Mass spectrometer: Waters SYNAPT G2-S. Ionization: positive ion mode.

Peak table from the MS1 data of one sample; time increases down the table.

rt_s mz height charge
401 315.196 1.0e3 -
401 475.191 1.0e3 -
401 361.162 9.6e2 -
401 303.160 7.9e2 -
401 539.282 7.9e2 -
405 309.167 2.5e3 -
405 351.178 2.3e3 -
405 175.112 1.4e3 -
405 409.219 1.3e3 -
405 375.215 1.2e3 -
405 469.205 1.1e3 -
405 175.149 1.0e3 -
405 177.128 1.0e3 -
405 221.117 8.0e2 -
408 349.199 2.4e3 -
408 305.173 2.3e3 -
408 391.208 2.3e3 -
408 375.178 1.8e3 -
408 393.225 1.7e3 -
408 335.183 1.6e3 -
408 195.139 1.5e3 -
408 425.215 1.5e3 -
408 263.126 1.4e3 -
408 273.185 1.1e3 -
408 419.239 1.1e3 -
408 319.189 9.5e2 -
408 337.199 9.1e2 -
408 414.269 9.0e2 -
408 379.210 8.9e2 -
408 373.198 8.6e2 -
408 261.185 8.3e2 -
408 287.163 7.1e2 -
408 263.201 6.2e2 -
408 423.236 5.9e2 -
408 417.223 5.8e2 -
408 329.172 5.6e2 -
413 347.183 1.6e3 -
413 149.133 1.5e3 -
413 467.225 1.5e3 -
413 421.220 1.5e3 -
417 207.174 1.8e3 -
417 309.205 1.4e3 -
417 251.200 1.3e3 -
417 243.211 9.3e2 -
417 207.139 9.0e2 -
417 517.241 8.9e2 -
417 215.180 8.3e2 -
417 389.193 7.3e2 -
417 371.183 6.5e2 -
417 363.214 6.4e2 -
421 217.122 2.1e3 -
421 283.172 2.0e3 -
421 432.309 2.0e3 -
421 479.225 1.8e3 -
421 271.169 1.7e3 -
421 609.363 1.6e3 -
421 395.240 1.5e3 -
421 483.255 1.1e3 -
421 403.211 9.0e2 -
421 457.239 3.7e2 -
425 497.235 5.4e2 -
425 525.263 3.7e2 -
430 487.224 2.2e3 -
430 377.230 1.7e3 -
430 487.192 1.7e3 -
430 437.252 1.6e3 -
430 493.240 1.5e3 -
430 301.216 1.2e3 -
430 295.227 6.5e2 -
430 345.167 4.7e2 -
430 181.072 2.9e2 -
433 533.310 1.3e3 -
433 431.245 1.1e3 -
433 331.152 9.9e2 -
433 203.180 7.2e2 -
433 324.187 7.0e2 -
433 439.230 6.7e2 -
433 515.303 6.5e2 -
433 435.237 3.6e2 -
433 112.967 3.5e2 -
433 267.157 3.3e2 -
433 156.891 3.1e2 -
433 451.231 2.4e2 -
437 337.235 1.7e3 -
437 289.141 6.2e2 -
437 379.244 5.1e2 -
437 491.223 4.2e2 -
437 220.934 4.1e2 -
437 481.278 3.6e2 -
437 266.123 3.6e2 -
437 305.210 3.4e2 -
437 102.955 3.4e2 -
437 355.189 3.0e2 -
437 214.918 2.4e2 -
437 229.158 2.3e2 -
441 271.188 2.2e3 -
441 479.272 1.7e3 -
441 421.258 8.6e2 -
441 259.169 8.1e2 -
441 287.127 4.5e2 -
441 423.273 3.6e2 -
445 261.147 2.2e3 -
445 401.229 1.3e3 -
445 419.204 1.2e3 1
445 361.197 1.0e3 -
445 463.231 9.7e2 -
445 441.185 5.2e2 -
445 288.922 4.8e2 -
445 275.162 4.3e2 -
445 361.236 3.5e2 -
445 347.185 3.5e2 -
450 245.079 2.4e3 -
450 497.267 7.9e2 -
450 175.113 3.8e2 -
450 174.090 3.5e2 -
450 207.101 2.7e2 -
453 317.174 1.8e3 -
453 194.117 1.1e3 -
453 179.107 9.7e2 -
453 239.090 3.8e2 -
453 165.992 3.7e2 -
453 143.981 2.2e2 -
458 317.136 2.3e3 -
458 465.281 7.9e2 -
458 447.272 5.0e2 -
458 535.288 4.2e2 -
458 357.204 2.5e2 -
461 447.234 2.5e3 -
461 345.204 5.6e2 -
465 100.958 1.5e3 -
465 329.230 1.3e3 -
465 117.960 6.8e2 -
465 445.255 4.0e2 -
469 239.163 1.4e3 -
469 258.279 1.4e3 -
469 259.167 9.3e2 -
469 136.049 2.3e2 -
469 133.976 2.3e2 -
473 285.204 9.3e2 -
473 519.328 4.0e2 -
473 303.194 3.1e2 -
473 158.155 2.1e2 -
478 337.237 1.5e3 -
478 115.965 1.4e3 -
478 385.178 1.2e3 -
478 471.236 7.9e2 -
478 237.148 4.9e2 -
478 181.072 2.7e2 -
481 332.332 1.9e3 -
481 141.984 1.2e3 -
481 143.959 2.5e2 -
481 237.110 2.1e2 -
481 391.283 1.9e2 -
486 375.213 1.4e3 -
486 175.133 1.0e3 -
486 351.214 9.7e2 -
486 323.160 7.2e2 -
486 283.189 3.2e2 -
486 268.298 2.8e2 -
486 245.098 2.3e2 -
486 110.072 1.8e2 -
489 286.310 1.3e3 -
489 436.345 1.1e3 -
489 230.140 4.1e2 -
489 367.247 3.4e2 -
489 305.208 3.0e2 -
489 333.204 2.2e2 -
489 114.093 1.9e2 -
489 164.930 1.9e2 -
493 249.183 1.3e3 -
493 325.199 7.9e2 -
493 126.961 4.1e2 -
497 321.204 1.2e3 -
497 329.208 8.3e2 -
497 125.071 2.6e2 -
497 429.241 2.3e2 -
497 285.131 2.3e2 -
501 319.225 8.1e2 -
501 236.168 6.1e2 -
501 108.081 1.6e2 -
506 293.209 9.5e2 -
506 124.965 9.0e2 -
506 339.158 5.4e2 -
506 311.125 4.9e2 -
506 104.071 2.2e2 -
509 263.198 1.3e3 -
509 100.511 4.1e2 -
514 379.246 4.3e2 -
517 395.241 1.2e3 -
517 638.387 8.1e2 -
517 311.196 5.6e2 -
517 278.902 3.4e2 -
521 522.303 1.5e3 -
521 771.460 1.2e3 -
521 561.359 1.2e3 -
521 317.208 1.1e3 -
521 291.193 5.6e2 -
521 308.905 2.4e2 -
526 277.214 1.2e3 -
526 383.185 5.2e2 -
526 156.043 4.7e2 -
526 397.326 3.3e2 -
526 280.095 3.0e2 -
526 222.908 2.0e2 -
526 559.330 1.8e2 -
529 529.316 1.9e3 -
529 603.342 1.2e3 -
529 349.235 8.1e2 -
529 146.981 6.5e2 -
529 177.114 4.0e2 -
534 128.954 4.5e2 -
534 498.901 4.1e2 -
534 300.885 4.1e2 -
534 305.154 2.9e2 -
537 327.250 2.2e3 -
537 634.451 1.8e3 -
537 550.429 1.4e3 1
537 766.530 1.3e3 -
537 321.240 1.1e3 -
537 343.222 5.5e2 -
537 609.363 4.4e2 -
537 295.188 4.2e2 -
537 294.939 3.5e2 -
542 551.356 1.9e3 -
542 291.229 1.5e3 -
542 283.223 1.0e3 -
542 504.327 9.6e2 2
542 350.269 5.7e2 -
542 135.003 4.7e2 -
542 320.863 4.2e2 -
542 431.278 3.9e2 -
542 634.881 3.5e2 -
542 145.105 3.4e2 -
542 200.863 2.7e2 -
546 184.889 2.1e3 -
546 363.250 1.9e3 -
546 311.217 1.6e3 -
546 362.926 1.1e3 -
546 619.439 8.1e2 -
546 551.504 6.6e2 -
546 325.199 4.7e2 -
546 420.884 4.1e2 -
546 290.074 3.5e2 -
546 227.128 3.3e2 -
546 524.824 3.0e2 -
546 292.073 2.2e2 -
546 153.068 2.2e2 -
549 216.923 5.2e2 -
549 252.877 5.1e2 -
549 352.898 4.4e2 -
549 242.926 4.1e2 -
549 833.754 4.1e2 -
549 566.889 3.7e2 -
549 174.090 3.0e2 -
549 343.172 3.0e2 -
549 580.425 2.7e2 -
549 302.080 2.3e2 -
554 305.246 1.3e3 -
554 345.241 8.6e2 -
554 536.163 7.0e2 -
554 307.226 6.0e2 -
554 489.322 5.9e2 -
554 216.129 5.7e2 -
554 226.159 4.9e2 -
554 541.119 4.7e2 -
554 242.847 4.0e2 -
554 845.703 3.9e2 -
554 622.469 3.9e2 -
554 235.168 3.6e2 -
554 258.279 3.5e2 -
554 237.110 3.1e2 -
554 702.862 2.5e2 -
554 153.104 2.4e2 -
557 226.952 2.3e3 -
557 399.308 1.9e3 -
557 443.334 1.5e3 1
557 517.369 1.4e3 -
557 445.292 1.2e3 -
557 151.097 8.0e2 -
557 374.302 6.6e2 -
557 589.428 6.3e2 -
557 138.055 5.6e2 -
557 622.474 5.3e2 -
557 561.390 5.0e2 -
557 233.078 5.0e2 -
557 306.247 4.7e2 -
557 373.219 4.7e2 -
557 195.123 4.1e2 -
557 845.692 4.0e2 1
557 106.951 2.2e2 -
557 333.203 2.1e2 -
562 171.150 1.5e3 1
562 301.075 1.2e3 -
562 144.983 1.1e3 -
562 430.913 9.6e2 -
562 105.954 9.0e2 -
562 125.071 4.6e2 -
562 229.105 3.7e2 -
562 319.224 3.4e2 -
562 664.520 3.3e2 -
562 207.099 2.8e2 -
562 103.076 2.7e2 -
562 185.891 2.7e2 -
562 180.114 2.4e2 -
566 174.128 8.1e2 -
566 271.188 8.1e2 -
566 691.497 7.3e2 -
566 362.926 7.3e2 -
566 319.261 6.8e2 -
566 194.120 6.7e2 -
566 220.113 5.4e2 -
566 255.121 4.9e2 -
566 501.378 4.6e2 -
566 144.081 4.4e2 -
566 175.133 4.0e2 -
566 664.510 3.9e2 -
566 277.177 3.7e2 -
566 329.209 3.5e2 -
566 274.169 3.4e2 -
566 151.123 3.4e2 -
566 323.217 3.2e2 -
566 176.119 3.1e2 -
566 831.722 3.1e2 -
566 114.092 3.0e2 -
566 221.076 2.6e2 -
566 191.105 2.2e2 -
566 389.251 2.0e2 -
566 305.170 1.5e2 -
570 103.956 1.6e3 -
570 158.965 1.3e3 -
570 179.064 1.2e3 -
570 279.093 1.1e3 -
570 199.181 1.1e3 -
570 213.147 9.4e2 -
570 114.067 7.9e2 -
570 239.089 7.5e2 -
570 441.297 7.2e2 -
570 271.152 7.2e2 -
570 250.178 5.7e2 -
570 663.465 5.3e2 -
570 467.299 4.8e2 -
570 313.162 4.4e2 -
570 193.132 3.9e2 -
570 359.201 3.9e2 -
570 339.250 3.4e2 -
570 279.158 3.2e2 -
570 329.193 3.2e2 -
570 160.096 3.1e2 -
570 149.108 3.0e2 -
570 262.112 2.8e2 -
570 263.161 2.8e2 -
570 273.095 2.7e2 -
570 705.515 2.7e2 -
570 299.182 2.6e2 -
570 178.135 2.5e2 -
570 338.106 2.4e2 -
574 531.386 2.2e3 -
574 213.111 1.0e3 -
574 185.115 8.9e2 -
574 315.179 8.5e2 -
574 201.074 8.2e2 -
574 187.127 8.0e2 -
574 331.209 6.5e2 -
574 187.095 6.3e2 -
574 391.281 6.2e2 -
574 285.131 5.2e2 -
574 162.103 5.1e2 -
574 157.084 5.0e2 -
574 393.295 4.4e2 -
574 104.071 4.3e2 -
574 150.091 3.7e2 -
574 224.029 3.5e2 -
574 136.049 3.5e2 -
574 259.152 3.1e2 -
574 295.152 3.1e2 -
574 329.231 2.8e2 -
574 321.203 2.7e2 -
574 221.114 2.7e2 -
574 281.173 1.9e2 -
577 282.279 8.7e2 -
577 285.202 6.7e2 -
577 429.260 6.4e2 -
577 111.092 6.3e2 -
577 335.255 5.3e2 1
577 333.276 4.8e2 -
577 305.156 4.5e2 -
577 109.077 4.4e2 -
577 136.022 3.8e2 -
577 152.119 3.7e2 -
577 167.081 3.7e2 -
577 134.072 3.1e2 -
577 308.208 3.1e2 -
577 359.205 2.9e2 -
577 291.156 2.8e2 -
577 158.155 2.5e2 -
577 302.077 2.3e2 -
577 329.157 2.2e2 -
577 685.436 1.8e2 -
582 282.222 1.6e3 -
582 357.205 1.2e3 -
